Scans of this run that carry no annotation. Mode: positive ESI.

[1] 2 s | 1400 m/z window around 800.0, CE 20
279.117 999

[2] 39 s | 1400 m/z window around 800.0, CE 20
110.018 970
182.975 970
182.986 410
224.006 999

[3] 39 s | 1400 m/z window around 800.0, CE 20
110.018 462
125.996 416
182.975 999
183.978 317
183.986 201
184.975 381
198.955 328
224.008 333

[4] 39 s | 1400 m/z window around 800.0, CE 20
110.018 568
111.019 236
125.995 259
182.975 999
183.974 241
183.984 185
184.975 476
198.949 204
198.958 239
224.008 927
224.025 119
224.997 109
225.006 242
226.000 342
226.008 225

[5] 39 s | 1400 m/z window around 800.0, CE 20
110.018 329
125.995 236
182.975 999
183.977 261
184.976 288
198.955 315
224.007 428
225.001 135
225.011 113
226.004 151
239.982 128

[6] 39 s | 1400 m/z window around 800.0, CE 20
110.019 232
125.997 242
151.045 138
182.977 999
183.976 252
184.969 191
184.974 234
198.955 261
224.004 320
224.015 223
225.005 185
225.014 101
225.998 124
226.009 133

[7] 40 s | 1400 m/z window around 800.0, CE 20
110.019 355
125.996 332
151.046 247
182.975 999
183.003 97
183.979 477
184.976 352
198.955 486
224.007 516
225.008 264
226.007 313
239.987 275

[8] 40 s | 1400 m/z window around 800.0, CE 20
110.018 259
125.996 186
151.041 70
151.046 86
182.977 999
183.978 269
184.974 295
198.957 315
224.007 397
225.009 121
226.009 101
239.982 90
239.991 69

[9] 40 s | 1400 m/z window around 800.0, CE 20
110.018 343
125.996 213
151.045 172
151.052 163
167.026 136
182.975 999
182.996 45
183.978 383
184.972 419
184.991 68
198.954 395
224.003 379
224.015 426
225.008 178
225.027 91
226.006 203
239.972 40
239.984 131
312.950 74

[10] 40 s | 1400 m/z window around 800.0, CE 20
110.018 267
125.997 199
151.045 127
182.978 999
183.976 254
184.976 259
198.955 344
224.007 458
225.009 155
226.005 125
239.985 65

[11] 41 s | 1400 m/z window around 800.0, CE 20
110.020 440
125.996 260
151.048 119
182.976 999
183.979 327
184.975 357
185.977 85
198.954 424
200.954 95
224.005 592
225.006 293
226.006 193

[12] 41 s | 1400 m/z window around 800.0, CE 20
110.016 376
125.998 209
151.048 123
167.021 98
167.029 93
182.975 999
183.978 319
184.976 282
198.954 285
224.004 558
225.006 240
226.004 156

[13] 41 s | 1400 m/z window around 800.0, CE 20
110.018 288
125.998 257
151.048 91
182.977 999
183.979 294
184.974 319
198.955 467
199.954 76
214.931 63
224.006 471
225.002 116
225.011 171
226.002 110
239.982 152
239.991 55

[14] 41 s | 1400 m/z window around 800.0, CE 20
110.017 427
125.998 203
151.045 186
182.975 999
183.976 346
183.992 66
184.971 337
184.985 150
198.955 615
199.958 105
214.935 104
224.007 445
225.006 153
225.017 134
226.004 204
226.014 181
239.984 168
312.946 56

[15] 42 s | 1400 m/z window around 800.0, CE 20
110.018 295
125.996 309
151.046 215
182.977 999
183.975 267
184.974 323
198.955 526
199.955 90
214.933 92
214.939 69
224.007 683
225.007 137
226.004 173
226.021 71
239.988 180

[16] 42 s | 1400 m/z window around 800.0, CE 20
110.018 377
125.996 262
151.046 118
151.055 48
182.977 999
183.976 251
184.974 387
198.953 662
200.953 100
214.933 97
224.009 376
225.006 146
226.005 108
239.972 106
239.991 162
312.944 46

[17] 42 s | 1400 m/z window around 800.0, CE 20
110.018 341
125.995 258
151.048 147
167.025 188
182.977 999
183.979 225
184.973 313
198.955 716
199.954 112
200.954 181
214.933 151
224.004 628
224.019 217
225.010 136
226.005 157
239.985 264

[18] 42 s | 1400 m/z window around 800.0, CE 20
110.018 401
125.995 241
151.046 139
167.026 140
182.977 999
183.979 272
184.975 423
198.952 683
198.962 511
200.950 82
200.959 140
213.930 101
214.925 101
214.936 86
214.945 75
224.006 383
225.006 265
226.004 185
239.987 91
312.951 61

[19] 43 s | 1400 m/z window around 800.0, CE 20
110.019 225
125.998 429
182.976 999
183.976 269
184.976 239
198.953 587
198.963 398
214.927 103
214.937 186
224.004 432
225.010 152
226.004 191
239.985 242

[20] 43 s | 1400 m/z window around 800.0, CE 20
110.020 511
125.996 420
151.048 191
167.027 193
175.132 226
182.978 999
183.976 316
183.987 197
184.972 376
184.980 253
198.955 906
214.932 341
224.007 555
225.003 132
225.011 195
226.004 228

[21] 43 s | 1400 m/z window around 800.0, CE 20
110.019 241
125.996 372
175.132 446
182.977 999
183.978 239
184.976 248
198.958 823
214.927 155
214.934 137
224.008 356
225.011 129
226.000 151
226.009 142
239.989 212

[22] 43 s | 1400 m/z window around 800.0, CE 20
110.016 603
116.077 547
125.994 462
125.998 504
175.134 999
182.975 802
182.991 180
198.958 825
214.927 220
214.937 334
224.009 413
239.980 445

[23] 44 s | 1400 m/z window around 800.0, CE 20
116.075 179
116.079 212
125.996 214
175.132 999
182.974 232
198.949 216
198.956 155
224.007 232

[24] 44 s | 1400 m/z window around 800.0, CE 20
116.079 225
175.133 999

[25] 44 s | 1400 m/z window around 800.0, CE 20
122.932 743
122.937 863
175.133 999
251.041 359
251.052 322
290.863 272
320.875 53
320.893 312

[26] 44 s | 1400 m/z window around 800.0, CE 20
122.935 999
175.132 301
175.140 222
206.897 154
206.907 135
251.046 248
290.852 67
290.870 154
596.172 123

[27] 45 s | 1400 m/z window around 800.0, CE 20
122.935 999
124.932 127
175.131 261
190.921 82
190.930 155
206.903 149
223.040 158
235.068 69
235.078 106
251.043 176
251.054 170
274.883 96
274.897 135
290.860 162
290.873 156

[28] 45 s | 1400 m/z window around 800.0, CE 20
122.935 999
175.134 156
190.924 115
206.903 264
235.071 82
251.027 76
251.045 280
251.064 73
274.878 68
274.890 90
274.899 90
290.868 254

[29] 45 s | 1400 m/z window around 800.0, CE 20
122.934 999
124.932 128
175.132 122
175.141 113
190.927 176
206.898 505
208.899 112
208.908 84
223.042 99
251.045 141
251.054 192
274.892 120
290.866 228
290.880 110
292.866 101
335.018 61

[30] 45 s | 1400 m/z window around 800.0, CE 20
122.935 999
124.933 146
175.129 207
206.903 257
208.900 76
212.852 64
212.859 62
223.039 80
251.046 157
274.885 87
274.897 74
290.846 67
290.866 177

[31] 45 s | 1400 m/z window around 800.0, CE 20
122.935 999
124.934 154
175.131 205
190.927 120
206.903 352
208.890 44
208.900 71
212.846 62
212.859 111
223.041 67
251.051 127
274.888 65
274.902 88
290.866 188
290.896 57
292.871 45
296.826 62
296.840 42

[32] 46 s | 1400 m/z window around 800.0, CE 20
122.934 999
124.934 106
175.133 156
190.930 86
206.902 288
212.859 134
251.038 70
251.050 120
251.064 55
274.879 42
274.893 88
290.865 136
292.856 43
292.867 48
296.823 46

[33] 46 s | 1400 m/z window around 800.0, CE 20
122.935 999
124.933 121
175.133 187
206.901 287
208.896 73
212.855 122
212.864 86
251.051 138
274.891 80
274.901 63
290.863 191
290.875 171
292.870 74

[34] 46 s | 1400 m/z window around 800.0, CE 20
122.934 999
124.932 117
175.132 110
190.922 93
206.899 454
208.898 71
212.858 151
251.051 121
274.883 113
274.903 62
290.867 236
292.864 87

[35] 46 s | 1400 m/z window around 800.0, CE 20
122.934 999
124.934 138
175.129 104
175.135 57
190.920 56
190.933 48
206.901 261
208.896 45
208.902 47
212.856 43
212.866 54
251.050 79
274.901 108
290.846 46
290.869 158
292.856 53
292.870 57

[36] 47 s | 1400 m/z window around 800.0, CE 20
122.934 999
124.932 105
175.135 75
190.926 81
206.901 291
208.901 79
212.861 47
212.873 67
251.051 116
274.890 86
290.865 245
292.849 51
292.864 90
358.855 40

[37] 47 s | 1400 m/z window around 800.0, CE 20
122.934 999
124.934 116
175.128 55
189.174 53
190.919 49
190.928 60
206.898 434
208.896 71
212.869 132
251.046 89
251.058 71
274.883 71
274.899 99
290.844 52
290.869 216
292.854 45
292.872 54

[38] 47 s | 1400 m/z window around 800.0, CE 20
122.934 999
124.933 116
175.131 132
206.901 366
208.895 69
208.902 52
212.867 179
251.032 48
251.049 109
274.894 98
290.863 177
290.875 156
292.862 75

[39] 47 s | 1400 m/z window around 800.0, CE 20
122.935 999
124.933 157
175.132 103
189.145 81
190.925 107
206.901 460
208.890 63
208.902 75
212.868 193
251.043 62
251.052 74
274.896 89
290.843 79
290.866 180
292.876 69
335.016 45

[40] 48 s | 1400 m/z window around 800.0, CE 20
122.935 999
124.934 205
175.135 152
181.974 102
206.900 382
208.901 89
212.866 226
222.990 70
223.004 100
251.033 47
251.047 120
274.894 86
290.838 41
290.869 212
292.858 118
292.870 65

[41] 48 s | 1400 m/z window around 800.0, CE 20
122.934 999
175.133 295
181.971 208
181.977 182
206.897 303
206.909 264
212.864 919
222.989 175
223.006 646

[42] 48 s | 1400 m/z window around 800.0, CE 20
104.115 864
181.972 315
212.869 638
223.004 999
223.025 129

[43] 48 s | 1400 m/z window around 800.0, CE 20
104.114 999
175.132 108
212.850 78
212.868 217
223.004 255

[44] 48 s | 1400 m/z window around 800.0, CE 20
104.114 999
174.908 168
174.918 70
175.133 240
185.044 150
212.852 73
212.866 172
222.998 167
223.011 212

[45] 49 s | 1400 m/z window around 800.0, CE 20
104.104 175
104.115 999
147.089 526
174.908 259
175.130 235
175.135 261
185.048 314
212.856 226
212.866 257

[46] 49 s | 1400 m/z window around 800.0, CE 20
104.114 999
147.088 379

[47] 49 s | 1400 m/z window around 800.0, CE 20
104.115 934
147.089 999
174.908 653

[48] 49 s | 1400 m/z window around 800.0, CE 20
104.078 999
147.083 673
381.105 294
381.131 256

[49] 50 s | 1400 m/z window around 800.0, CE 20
104.078 999
147.089 430
163.068 430
343.129 164
343.144 339

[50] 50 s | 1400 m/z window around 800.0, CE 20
104.079 754
124.050 478
147.082 742
148.074 422
163.073 999

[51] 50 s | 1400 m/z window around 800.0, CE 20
104.078 796
120.076 420
124.045 467
124.053 362
145.059 423
148.070 335
163.074 999
191.118 313
325.118 165
325.139 184
343.115 69
343.137 173
343.166 132
365.128 184
365.140 140
381.097 137
381.119 137
543.159 107
543.178 69

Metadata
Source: Centella asiatica
MS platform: Waters Synapt-XS
Material: callus
Method: HSS T3 C18 reversed phase, positive ESI, Synapt XS
Callus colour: purple
Extract: methanol
Treatment: white LED light
Run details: callus type: Centella purple callus
Data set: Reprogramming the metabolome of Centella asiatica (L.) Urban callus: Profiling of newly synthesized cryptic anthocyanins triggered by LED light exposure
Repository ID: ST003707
